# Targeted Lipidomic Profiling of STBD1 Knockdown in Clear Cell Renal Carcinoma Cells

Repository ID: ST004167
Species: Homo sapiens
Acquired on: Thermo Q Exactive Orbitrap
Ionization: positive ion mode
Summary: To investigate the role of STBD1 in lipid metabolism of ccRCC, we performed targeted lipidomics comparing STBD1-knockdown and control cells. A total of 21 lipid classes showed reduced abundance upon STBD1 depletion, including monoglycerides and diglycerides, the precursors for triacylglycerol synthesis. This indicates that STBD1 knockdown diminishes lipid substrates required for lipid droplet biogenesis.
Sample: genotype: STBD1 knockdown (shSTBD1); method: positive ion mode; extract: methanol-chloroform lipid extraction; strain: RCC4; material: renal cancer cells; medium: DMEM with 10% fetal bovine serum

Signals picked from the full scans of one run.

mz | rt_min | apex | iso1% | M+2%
800.6526 | 11.62 | 4.7e5 | 54 | 11
607.4702 | 11.62 | 3.0e5 | 41 | -
903.6547 | 11.62 | 1.8e5 | 60 | 21
728.5571 | 11.62 | 1.6e5 | 48 | -
551.5040 | 11.62 | 1.2e5 | 57 | -
563.6243 | 11.62 | 1.1e5 | - | -
586.5409 | 11.62 | 7.1e4 | - | -
971.6409 | 11.62 | 6.7e4 | 75 | -
575.5020 | 11.62 | 5.7e4 | - | -
213.1120 | 11.62 | 2.7e4 | - | -
1186.0192 | 11.65 | 4.2e5 | 81 | -
756.5906 | 11.65 | 3.8e5 | - | -
872.6395 | 11.65 | 2.7e5 | 54 | 23
313.2735 | 11.65 | 2.6e5 | 17 | -
1132.7701 | 11.65 | 1.7e5 | - | -
758.6045 | 11.65 | 1.4e5 | 44 | -
894.6236 | 11.65 | 1.1e5 | 58 | -
851.6374 | 11.65 | 9.0e4 | 52 | -
893.6258 | 11.65 | 8.5e4 | - | -
474.2855 | 11.65 | 5.6e4 | - | -
800.5550 | 11.65 | 4.8e4 | - | -
920.6417 | 11.65 | 3.5e4 | - | -
846.6226 | 11.68 | 6.9e5 | 48 | 16
633.4859 | 11.68 | 6.4e5 | 44 | 12
1212.0350 | 11.68 | 5.2e5 | 70 | 31
612.5567 | 11.68 | 3.4e5 | 43 | -
812.6166 | 11.68 | 3.1e5 | 56 | -
776.5548 | 11.68 | 2.6e5 | 36 | -
868.6053 | 11.68 | 1.9e5 | 49 | 19
685.5000 | 11.68 | 1.6e5 | 42 | -
577.5198 | 11.68 | 1.1e5 | - | -
633.6662 | 11.68 | 8.9e4 | - | -
314.2688 | 11.68 | 6.5e4 | - | -
661.6135 | 11.68 | 5.5e4 | - | -
859.8093 | 11.68 | 4.9e4 | - | -
340.2929 | 11.68 | 3.9e4 | - | -
576.4184 | 11.68 | 3.7e4 | - | -
961.6134 | 11.68 | 3.2e4 | - | -
912.5292 | 11.68 | 3.2e4 | - | -
809.6517 | 11.70 | 5.7e5 | 49 | 11
754.5720 | 11.70 | 5.6e5 | 40 | -
662.5723 | 11.70 | 3.5e5 | 52 | -
651.5543 | 11.70 | 2.6e5 | 55 | -
683.5012 | 11.70 | 1.7e5 | - | -
341.3050 | 11.70 | 1.6e5 | 26 | -
688.5864 | 11.70 | 1.4e5 | - | -
633.6124 | 11.70 | 1.1e5 | - | -
778.5728 | 11.70 | 8.9e4 | 51 | -
890.5861 | 11.70 | 8.7e4 | 36 | -
591.5712 | 11.70 | 8.6e4 | 61 | -
265.2160 | 11.70 | 7.2e4 | - | -
337.8496 | 11.70 | 7.1e4 | - | -
675.4705 | 11.70 | 6.0e4 | - | -
649.5379 | 11.70 | 4.8e4 | - | -
313.2371 | 11.70 | 4.7e4 | - | -
679.4827 | 11.70 | 4.5e4 | - | -
265.0033 | 11.70 | 3.6e4 | - | -
249.1847 | 11.70 | 3.5e4 | - | -
262.1801 | 11.70 | 3.2e4 | - | -
327.2166 | 11.70 | 2.9e4 | - | -
276.1958 | 11.70 | 2.8e4 | - | -
698.5929 | 11.70 | 2.7e4 | - | -
681.4854 | 11.70 | 2.4e4 | - | -
271.1538 | 11.70 | 2.4e4 | - | -
693.5411 | 11.73 | 3.4e5 | 42 | -
625.6411 | 11.73 | 3.3e5 | 49 | -
693.5669 | 11.73 | 1.5e5 | 58 | -
1238.0513 | 11.73 | 1.2e5 | 116 | -
716.7340 | 11.73 | 9.0e4 | - | -
877.6402 | 11.73 | 7.7e4 | 46 | -
916.6027 | 11.73 | 3.4e4 | - | -
311.2579 | 11.73 | 3.3e4 | - | -
702.4889 | 11.73 | 2.9e4 | - | -
371.2428 | 11.73 | 2.9e4 | - | -
403.9129 | 11.73 | 2.8e4 | - | -
255.1585 | 11.73 | 2.6e4 | - | -
838.6303 | 11.75 | 5.9e5 | 57 | -
739.7164 | 11.75 | 3.0e5 | 56 | 11
638.5727 | 11.75 | 2.7e5 | 37 | -
677.5701 | 11.75 | 1.8e5 | - | -
339.2893 | 11.75 | 1.5e5 | - | -
711.5164 | 11.75 | 5.3e4 | - | -
663.6762 | 11.75 | 5.1e4 | - | -
844.5398 | 11.75 | 5.1e4 | - | -
1148.7998 | 11.75 | 5.0e4 | - | -
675.5540 | 11.75 | 4.1e4 | - | -
880.6027 | 11.75 | 3.9e4 | - | -
664.6782 | 11.75 | 3.6e4 | - | -
270.2426 | 11.75 | 3.6e4 | - | -
912.5690 | 11.75 | 3.4e4 | - | -
201.1485 | 11.75 | 2.4e4 | - | -
659.5017 | 11.78 | 4.4e5 | 47 | -
820.6631 | 11.78 | 3.5e5 | 52 | 15
864.6459 | 11.78 | 3.2e5 | 53 | -
798.6813 | 11.78 | 1.2e5 | - | -
892.6790 | 11.78 | 1.1e5 | 60 | -
906.6181 | 11.78 | 1.0e5 | 61 | -
552.5722 | 11.78 | 7.8e4 | - | -
603.5356 | 11.78 | 6.8e4 | - | -
1456.4434 | 11.78 | 5.9e4 | 116 | 39
216.9226 | 11.78 | 4.8e4 | - | -
854.6077 | 11.78 | 4.2e4 | - | -
896.5894 | 11.78 | 3.7e4 | - | -
923.6085 | 11.78 | 3.5e4 | - | -
974.6039 | 11.78 | 2.7e4 | - | -
251.1640 | 11.78 | 2.6e4 | - | -
1122.7894 | 11.81 | 1.0e5 | - | -
771.6388 | 11.81 | 9.5e4 | - | -
1144.7704 | 11.81 | 9.0e4 | 82 | -
601.5182 | 11.81 | 7.2e4 | - | -
932.6336 | 11.81 | 6.1e4 | 51 | -
550.6293 | 11.83 | 5.4e5 | 40 | -
794.6434 | 11.83 | 7.8e4 | 51 | -
430.9139 | 11.83 | 2.7e4 | - | -
637.6612 | 11.86 | 2.3e5 | 48 | -
974.7513 | 11.89 | 6.2e5 | 62 | 22
996.7330 | 11.89 | 5.9e5 | 62 | -
656.5956 | 11.89 | 1.1e5 | - | -
634.6138 | 11.89 | 9.4e4 | - | -
633.6663 | 11.89 | 9.1e4 | - | -
651.6480 | 11.89 | 8.4e4 | - | -
699.2560 | 11.89 | 6.1e4 | - | -
651.5541 | 11.91 | 3.6e5 | 46 | -
948.7351 | 11.91 | 3.5e5 | 67 | 24
602.5876 | 11.91 | 3.5e5 | 44 | -
620.5980 | 11.91 | 3.4e5 | 57 | -
900.6509 | 11.91 | 2.9e5 | 41 | -
970.7176 | 11.91 | 2.6e5 | 66 | -
578.5874 | 11.91 | 1.3e5 | - | -
624.6294 | 11.91 | 1.0e5 | - | -
776.8085 | 11.91 | 9.8e4 | 53 | -
698.2556 | 11.91 | 8.2e4 | - | -
664.6356 | 11.91 | 6.6e4 | - | -
890.6613 | 11.91 | 5.1e4 | 63 | -
723.5302 | 11.91 | 3.1e4 | - | -
576.5718 | 11.94 | 6.5e5 | 45 | -
648.6293 | 11.94 | 6.3e5 | 53 | -
594.5824 | 11.94 | 5.0e5 | 49 | -
854.7199 | 11.94 | 2.5e5 | 56 | -
890.6225 | 11.94 | 1.9e5 | 42 | 30
911.8016 | 11.94 | 1.5e5 | - | -
748.5850 | 11.94 | 1.4e5 | 60 | -
638.6191 | 11.94 | 1.3e5 | - | -
762.6374 | 11.94 | 1.1e5 | 47 | -
869.7539 | 11.94 | 9.8e4 | - | -
897.7854 | 11.94 | 8.3e4 | - | -
502.3167 | 11.94 | 7.4e4 | - | -
612.6084 | 11.94 | 7.0e4 | - | -
1036.6262 | 11.94 | 6.4e4 | - | -
841.6415 | 11.94 | 4.1e4 | - | -
489.9447 | 11.94 | 3.5e4 | - | -
540.5355 | 11.94 | 3.2e4 | - | -
803.7835 | 11.94 | 2.9e4 | - | -
702.5397 | 11.94 | 2.6e4 | - | -
355.2476 | 11.94 | 2.6e4 | - | -
269.1747 | 11.94 | 2.3e4 | - | -
1616.3241 | 11.96 | 6.3e5 | 103 | 56
868.6801 | 11.96 | 2.9e5 | 58 | 22
788.6531 | 11.96 | 8.7e4 | 61 | -
633.5813 | 11.96 | 6.4e4 | - | -
708.5133 | 11.96 | 4.3e4 | 57 | -
681.6869 | 11.96 | 3.9e4 | - | -
328.2566 | 11.96 | 3.0e4 | - | -
330.3367 | 11.96 | 2.9e4 | - | -
733.5587 | 11.96 | 2.5e4 | - | -
604.6032 | 11.99 | 5.6e5 | 44 | -
822.6261 | 11.99 | 5.4e5 | 48 | 27
1590.3087 | 11.99 | 4.5e5 | 110 | -
677.5696 | 11.99 | 4.0e5 | 46 | -
622.6136 | 11.99 | 3.1e5 | 49 | -
874.6353 | 11.99 | 1.7e5 | 47 | -
744.5909 | 11.99 | 1.4e5 | 46 | -
828.7057 | 11.99 | 1.2e5 | - | -
885.7864 | 11.99 | 1.1e5 | - | -
864.6067 | 11.99 | 9.7e4 | - | -
826.6682 | 11.99 | 7.7e4 | - | -
1361.8673 | 11.99 | 3.2e4 | - | -
896.6414 | 11.99 | 2.5e4 | - | -
669.6652 | 12.02 | 4.5e5 | 55 | -
796.5829 | 12.02 | 2.2e5 | 49 | 14
690.6511 | 12.02 | 1.9e5 | 52 | -
704.6674 | 12.02 | 1.6e5 | - | -
1452.2563 | 12.02 | 1.6e5 | 97 | -
818.5633 | 12.02 | 1.1e5 | 47 | -
844.5799 | 12.02 | 1.0e5 | 46 | -
1008.7321 | 12.02 | 8.5e4 | 70 | -
747.7340 | 12.02 | 7.2e4 | - | -
388.9077 | 12.02 | 7.2e4 | 56 | -
428.3850 | 12.02 | 4.9e4 | - | -
852.6833 | 12.02 | 4.7e4 | - | -
987.7562 | 12.02 | 4.3e4 | - | -
659.5980 | 12.02 | 3.8e4 | - | -
886.5535 | 12.02 | 3.5e4 | - | -
1340.8882 | 12.02 | 3.1e4 | - | -
767.5810 | 12.02 | 2.5e4 | - | -
837.6825 | 12.05 | 6.5e5 | 51 | 14
687.6568 | 12.05 | 1.7e5 | 41 | -
684.5694 | 12.05 | 1.5e5 | 45 | -
858.6805 | 12.05 | 1.4e5 | 52 | -
912.5682 | 12.05 | 4.0e4 | - | -
